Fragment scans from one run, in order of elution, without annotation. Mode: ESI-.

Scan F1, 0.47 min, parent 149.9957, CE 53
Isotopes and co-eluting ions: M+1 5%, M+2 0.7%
[
59.012, 17
105.999, 23
106.006, 79
109.126, 19
131.055, 25
149.996, 100
]

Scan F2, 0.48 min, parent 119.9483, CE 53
[
61.988, 100
]

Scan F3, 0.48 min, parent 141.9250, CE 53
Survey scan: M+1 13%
[
84.047, 17
91.993, 22
99.927, 100
109.936, 28
]

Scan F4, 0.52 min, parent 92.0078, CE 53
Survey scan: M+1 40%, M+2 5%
[
54.047, 82
55.531, 82
66.294, 79
71.610, 87
83.067, 100
]

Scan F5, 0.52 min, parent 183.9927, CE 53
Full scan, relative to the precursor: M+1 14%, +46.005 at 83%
[
67.028, 3
68.996, 100
69.999, 50
91.993, 4
112.987, 5
113.991, 19
129.985, 4
]

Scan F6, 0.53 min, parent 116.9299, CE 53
[
73.030, 15
90.010, 4
91.991, 5
99.927, 100
116.930, 49
]

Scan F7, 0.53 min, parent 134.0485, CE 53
[
56.778, 50
62.822, 69
111.798, 71
134.049, 100
]

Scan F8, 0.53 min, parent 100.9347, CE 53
[
50.135, 52
58.404, 47
61.988, 100
68.765, 52
80.663, 61
91.991, 74
95.862, 68
98.773, 57
]

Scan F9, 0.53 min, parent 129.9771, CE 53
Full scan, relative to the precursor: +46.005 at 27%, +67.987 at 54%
[
61.988, 100
62.981, 11
77.104, 10
87.888, 11
87.991, 11
91.990, 16
]

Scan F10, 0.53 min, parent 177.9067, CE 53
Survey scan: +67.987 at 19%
[
53.575, 23
61.988, 100
88.653, 30
91.989, 31
94.862, 27
96.199, 26
103.792, 31
166.463, 28
]

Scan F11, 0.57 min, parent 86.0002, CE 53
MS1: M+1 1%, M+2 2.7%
[
51.046, 6
51.325, 5
51.849, 5
63.956, 5
73.791, 5
86.000, 100
]

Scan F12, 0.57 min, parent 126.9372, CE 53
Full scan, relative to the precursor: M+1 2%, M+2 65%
[
60.973, 9
68.953, 10
82.947, 100
]

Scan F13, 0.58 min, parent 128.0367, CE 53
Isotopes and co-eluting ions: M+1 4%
[
55.246, 15
128.037, 100
]

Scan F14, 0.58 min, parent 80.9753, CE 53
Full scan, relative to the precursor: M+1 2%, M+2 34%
[
57.760, 89
62.721, 89
69.487, 98
73.439, 84
78.284, 100
]

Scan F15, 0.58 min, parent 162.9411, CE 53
[
61.988, 100
73.108, 2
91.993, 4
134.874, 3
]

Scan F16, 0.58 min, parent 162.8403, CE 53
[
55.687, 3
56.625, 3
61.988, 100
91.991, 4
100.507, 3
106.548, 3
109.297, 3
126.536, 3
144.602, 3
162.841, 14
]

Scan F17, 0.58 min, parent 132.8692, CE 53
[
68.996, 100
71.014, 25
112.987, 15
115.005, 28
132.870, 70
]

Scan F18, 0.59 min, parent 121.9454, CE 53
[
52.194, 3
61.988, 100
97.041, 3
103.207, 3
]

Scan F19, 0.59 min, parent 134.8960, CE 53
[
60.001, 11
65.015, 12
92.026, 25
99.927, 68
134.896, 100
]

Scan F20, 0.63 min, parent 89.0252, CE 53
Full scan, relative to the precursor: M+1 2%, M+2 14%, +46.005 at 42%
[
59.260, 14
71.282, 15
89.025, 100
]

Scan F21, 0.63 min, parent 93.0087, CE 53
[
64.007, 40
65.015, 99
65.999, 39
93.010, 100
]

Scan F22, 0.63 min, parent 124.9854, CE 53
[
55.981, 4
61.988, 100
81.985, 5
91.989, 5
91.994, 4
96.961, 8
101.900, 5
]

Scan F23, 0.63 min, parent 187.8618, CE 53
[
61.988, 100
70.010, 9
84.011, 10
91.992, 12
141.870, 47
159.880, 33
168.973, 10
177.199, 10
]

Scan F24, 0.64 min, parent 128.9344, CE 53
[
54.869, 10
61.840, 12
77.798, 12
84.944, 100
99.927, 14
107.462, 12
116.091, 13
]

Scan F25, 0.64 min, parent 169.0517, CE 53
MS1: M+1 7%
[
54.994, 33
60.710, 40
66.069, 32
67.628, 34
70.432, 32
79.482, 34
82.443, 32
83.015, 100
145.753, 33
160.647, 35
]

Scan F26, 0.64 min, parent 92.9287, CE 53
[
64.007, 19
65.014, 100
65.999, 31
81.935, 21
83.960, 18
84.978, 19
92.929, 54
]

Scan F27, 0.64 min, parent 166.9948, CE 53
[
63.616, 18
68.996, 100
91.991, 34
]

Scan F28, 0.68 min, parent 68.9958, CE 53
[
52.735, 100
54.816, 97
]

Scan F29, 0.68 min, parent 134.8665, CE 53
[
65.015, 10
91.987, 18
91.994, 36
92.026, 16
92.961, 10
99.927, 64
116.928, 8
134.867, 100
]

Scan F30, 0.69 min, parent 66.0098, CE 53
[
63.701, 1
66.010, 100
]

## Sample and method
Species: Mus musculus
Acquired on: Thermo Q Exactive Orbitrap
Sample: material: duodenum intestinal content; chromatography: HILIC; Merck SeQuant ZIC-HILIC (150 x 2.1 mm, 5 µm)
Study: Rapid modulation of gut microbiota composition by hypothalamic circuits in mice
